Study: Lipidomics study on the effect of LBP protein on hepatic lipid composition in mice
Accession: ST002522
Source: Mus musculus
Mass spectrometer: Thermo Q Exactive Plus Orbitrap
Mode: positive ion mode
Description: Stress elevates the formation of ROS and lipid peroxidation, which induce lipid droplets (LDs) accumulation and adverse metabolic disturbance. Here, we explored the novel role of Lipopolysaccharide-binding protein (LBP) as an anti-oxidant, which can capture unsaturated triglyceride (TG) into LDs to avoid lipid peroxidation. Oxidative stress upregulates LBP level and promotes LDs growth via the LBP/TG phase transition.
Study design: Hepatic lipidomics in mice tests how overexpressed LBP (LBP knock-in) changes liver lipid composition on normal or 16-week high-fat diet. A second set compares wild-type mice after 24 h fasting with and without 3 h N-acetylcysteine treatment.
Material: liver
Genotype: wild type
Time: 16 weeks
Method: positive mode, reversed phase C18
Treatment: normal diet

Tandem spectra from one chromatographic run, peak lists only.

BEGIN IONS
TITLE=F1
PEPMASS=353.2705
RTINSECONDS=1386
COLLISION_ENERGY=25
353.2667 999
95.0861 563
135.1177 357
90.9777 348
81.0708 344
279.2323 344
183.1392 319
121.1022 295
END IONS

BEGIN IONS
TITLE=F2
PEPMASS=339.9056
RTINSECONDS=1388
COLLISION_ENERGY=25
109.1017 999
166.9101 851
154.8130 723
END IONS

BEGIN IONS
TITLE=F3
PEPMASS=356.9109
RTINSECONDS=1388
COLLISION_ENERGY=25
220.9353 999
90.9775 775
288.9228 493
311.2944 193
121.1021 75
95.0871 75
144.8957 71
287.1147 64
120.0798 61
END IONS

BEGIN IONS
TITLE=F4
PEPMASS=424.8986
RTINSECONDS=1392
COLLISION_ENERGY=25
220.9352 999
288.9227 613
90.9775 555
356.8512 231
374.8616 142
239.1495 135
89.0607 98
164.9212 91
397.8782 88
110.9254 82
157.9468 75
151.8049 74
136.1801 69
79.0838 69
END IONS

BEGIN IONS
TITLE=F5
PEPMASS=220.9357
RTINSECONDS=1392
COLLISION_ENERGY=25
90.9776 999
END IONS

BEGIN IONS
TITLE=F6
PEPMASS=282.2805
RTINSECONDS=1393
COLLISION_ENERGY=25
282.2798 999
247.2442 224
265.2549 202
90.9776 198
214.0079 166
83.0868 120
97.1024 115
229.8532 115
95.0867 109
111.0816 104
121.1019 103
109.1019 99
123.1183 93
84.9610 93
200.2031 88
149.1330 87
135.1178 85
81.0709 83
121.0415 74
88.0689 74
114.0918 72
235.7845 68
END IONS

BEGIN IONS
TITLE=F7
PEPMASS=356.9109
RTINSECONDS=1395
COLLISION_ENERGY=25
220.9352 999
90.9775 683
288.9230 322
311.2960 225
229.8622 111
226.8925 78
121.1019 71
115.9162 68
END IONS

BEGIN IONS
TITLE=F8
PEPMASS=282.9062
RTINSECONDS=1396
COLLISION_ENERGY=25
265.1812 999
247.1708 998
232.9294 904
265.2171 823
95.0868 804
109.1021 760
89.0607 538
81.0709 490
121.1022 460
135.1170 430
133.0873 429
97.1023 408
237.1858 381
137.0615 376
83.0866 368
149.1338 356
265.2498 337
113.0969 336
133.1018 329
250.9411 305
141.1278 277
247.1394 265
END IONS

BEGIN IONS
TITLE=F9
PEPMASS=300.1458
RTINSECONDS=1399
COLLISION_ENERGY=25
300.1458 999
234.9607 64
216.9525 53
265.2166 35
246.2312 24
83.9223 24
211.1326 23
196.8924 22
144.8940 22
265.1821 21
END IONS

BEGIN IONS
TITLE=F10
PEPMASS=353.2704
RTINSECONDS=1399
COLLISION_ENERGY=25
353.2682 999
81.0708 585
279.2342 569
228.2050 550
95.0864 479
306.9094 440
293.2111 429
109.1017 414
123.1183 347
83.0866 339
232.8053 301
121.1021 299
135.1172 288
END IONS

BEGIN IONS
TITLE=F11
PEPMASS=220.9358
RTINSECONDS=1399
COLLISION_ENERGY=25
90.9776 999
133.1013 25
END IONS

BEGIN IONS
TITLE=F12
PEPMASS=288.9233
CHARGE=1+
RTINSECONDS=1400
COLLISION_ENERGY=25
90.9776 999
220.9355 542
END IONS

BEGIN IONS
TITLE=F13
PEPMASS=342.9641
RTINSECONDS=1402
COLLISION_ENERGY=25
163.0760 999
105.0343 699
229.9467 449
95.0866 369
111.1181 330
148.9011 303
144.1871 295
END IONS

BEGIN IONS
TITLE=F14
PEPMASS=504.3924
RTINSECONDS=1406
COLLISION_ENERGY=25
469.3534 999
313.2740 643
213.1140 510
231.1238 433
364.0798 293
128.8799 256
252.0467 255
256.9970 249
END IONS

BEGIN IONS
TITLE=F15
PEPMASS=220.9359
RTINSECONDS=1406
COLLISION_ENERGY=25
90.9776 999
175.1120 20
END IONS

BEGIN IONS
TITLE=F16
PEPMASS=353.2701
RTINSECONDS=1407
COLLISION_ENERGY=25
353.2685 999
95.0863 570
121.1022 473
279.2344 453
81.0708 429
109.1017 402
323.9012 389
110.9269 383
306.9077 352
90.9772 345
183.1388 312
161.8616 298
213.9449 289
221.2229 287
END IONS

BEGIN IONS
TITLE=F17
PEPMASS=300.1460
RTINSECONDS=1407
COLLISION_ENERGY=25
300.1457 999
216.9517 62
234.9628 50
265.1815 42
133.0870 30
265.2150 27
89.0606 20
265.9248 20
END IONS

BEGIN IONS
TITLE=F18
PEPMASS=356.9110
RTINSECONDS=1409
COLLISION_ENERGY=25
220.9356 999
90.9776 491
288.9229 426
311.2957 130
90.0924 48
308.2389 48
END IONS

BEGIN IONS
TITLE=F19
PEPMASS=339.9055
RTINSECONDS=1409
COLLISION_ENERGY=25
109.1022 999
110.9323 845
94.9170 838
END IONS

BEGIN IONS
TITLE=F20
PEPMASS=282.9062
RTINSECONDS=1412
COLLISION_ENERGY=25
232.9297 999
247.1702 896
265.1813 896
95.0864 872
109.1019 790
265.2175 740
89.0605 689
97.1019 562
83.0866 552
250.9408 542
81.0707 517
135.1173 469
123.1173 460
149.1328 453
133.0866 422
247.2417 408
93.0709 395
237.1869 371
229.2406 356
121.1022 346
265.2512 343
151.1120 317
85.1020 313
135.0810 309
133.1015 272
123.0804 263
END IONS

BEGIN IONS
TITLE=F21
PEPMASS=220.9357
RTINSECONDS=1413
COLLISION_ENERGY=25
90.9776 999
END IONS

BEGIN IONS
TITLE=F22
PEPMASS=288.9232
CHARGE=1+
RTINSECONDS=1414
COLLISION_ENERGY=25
90.9776 999
220.9355 567
END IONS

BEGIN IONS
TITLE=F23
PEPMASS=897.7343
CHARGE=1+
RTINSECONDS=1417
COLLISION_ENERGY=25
184.0739 999
227.0855 399
615.4987 224
600.5048 182
667.2775 159
599.3624 146
167.8717 136
77.9097 131
END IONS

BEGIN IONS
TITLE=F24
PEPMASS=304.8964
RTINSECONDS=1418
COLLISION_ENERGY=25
90.9776 999
106.9515 137
240.9145 110
229.8851 106
236.9096 89
258.9264 80
127.0200 75
188.9931 71
END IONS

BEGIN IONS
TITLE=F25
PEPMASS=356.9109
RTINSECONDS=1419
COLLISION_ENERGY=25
220.9355 999
90.9776 514
288.9236 355
311.2960 180
220.9584 95
83.0861 83
197.1888 72
110.9238 57
135.1201 53
272.8112 52
220.9113 46
168.0292 44
END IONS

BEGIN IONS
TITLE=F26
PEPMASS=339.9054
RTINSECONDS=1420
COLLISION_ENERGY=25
109.1017 999
170.9572 967
279.2331 919
135.9618 639
END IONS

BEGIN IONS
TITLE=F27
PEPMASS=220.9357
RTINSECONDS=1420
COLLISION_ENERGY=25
90.9776 999
END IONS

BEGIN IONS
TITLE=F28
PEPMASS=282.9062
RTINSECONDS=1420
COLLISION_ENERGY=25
247.1698 999
265.1801 921
95.0863 680
109.1018 667
89.0608 635
232.9290 618
265.2158 581
247.2424 551
81.0708 528
123.1175 410
109.0652 370
251.2010 357
219.1745 350
121.1021 343
141.1281 325
97.1016 319
145.1025 295
119.0862 287
137.1332 281
265.2515 257
END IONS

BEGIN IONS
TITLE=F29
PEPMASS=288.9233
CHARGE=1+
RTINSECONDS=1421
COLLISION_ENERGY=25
90.9776 999
220.9354 513
END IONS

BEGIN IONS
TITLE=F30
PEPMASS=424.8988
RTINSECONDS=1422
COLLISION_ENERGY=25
220.9353 999
90.9776 584
288.9227 577
374.8640 185
239.1490 151
356.8513 143
164.9214 119
89.0605 90
110.9186 87
231.2650 86
END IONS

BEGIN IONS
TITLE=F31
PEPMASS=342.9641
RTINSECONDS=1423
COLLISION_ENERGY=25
163.0761 999
105.0343 358
82.9461 274
101.0597 220
185.7746 185
END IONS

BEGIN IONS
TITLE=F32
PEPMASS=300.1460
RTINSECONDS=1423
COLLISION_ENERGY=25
300.1457 999
234.9626 41
265.1812 41
265.2160 39
216.9502 34
133.0862 28
276.8967 27
110.9264 25
244.0345 21
END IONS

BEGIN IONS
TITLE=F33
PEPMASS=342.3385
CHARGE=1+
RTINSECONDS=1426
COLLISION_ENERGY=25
110.9265 999
142.9039 998
297.7209 987
75.0696 977
111.0399 941
128.8984 911
75.1025 890
END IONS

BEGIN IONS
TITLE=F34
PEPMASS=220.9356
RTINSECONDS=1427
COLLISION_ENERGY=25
90.9776 999
END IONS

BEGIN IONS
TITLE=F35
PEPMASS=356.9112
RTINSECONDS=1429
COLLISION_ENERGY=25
220.9355 999
90.9775 607
288.9234 406
311.2957 154
168.0335 56
190.8940 51
310.9048 49
199.1311 49
90.0919 49
255.9201 47
223.8569 47
263.2185 43
END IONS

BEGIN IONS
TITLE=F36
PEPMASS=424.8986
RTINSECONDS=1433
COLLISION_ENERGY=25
220.9357 999
90.9776 583
288.9237 575
356.8520 179
133.0870 93
374.8585 88
239.1498 87
168.0442 75
311.2643 74
201.0770 64
225.9923 63
END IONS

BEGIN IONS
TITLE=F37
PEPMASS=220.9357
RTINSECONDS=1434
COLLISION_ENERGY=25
90.9776 999
179.9031 21
END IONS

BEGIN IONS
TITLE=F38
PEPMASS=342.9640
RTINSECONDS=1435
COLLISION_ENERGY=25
163.0762 999
105.0343 297
97.1019 244
82.9457 238
331.9419 225
END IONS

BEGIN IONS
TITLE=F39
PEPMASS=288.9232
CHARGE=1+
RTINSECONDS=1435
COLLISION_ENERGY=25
90.9776 999
220.9356 526
END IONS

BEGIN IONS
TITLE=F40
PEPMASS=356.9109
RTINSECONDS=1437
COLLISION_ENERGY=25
220.9355 999
90.9776 532
288.9231 454
311.2957 148
157.1877 58
123.1171 57
88.8878 57
92.8799 47
END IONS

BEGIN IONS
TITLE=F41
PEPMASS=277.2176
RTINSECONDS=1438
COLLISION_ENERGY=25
277.2166 999
231.2120 223
133.1021 161
259.2069 138
135.1174 109
81.0709 102
95.0866 94
121.1018 92
249.2234 92
165.0923 89
248.9391 81
241.1953 79
119.0858 72
161.1337 70
149.1330 64
107.0864 60
93.0703 55
230.2077 53
217.1971 51
151.1130 50
165.1290 49
151.0759 48
123.0822 47
179.1075 47
147.1175 46
175.1119 45
97.1024 43
177.1302 42
END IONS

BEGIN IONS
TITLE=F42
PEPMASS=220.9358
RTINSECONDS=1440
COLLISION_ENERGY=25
90.9776 999
END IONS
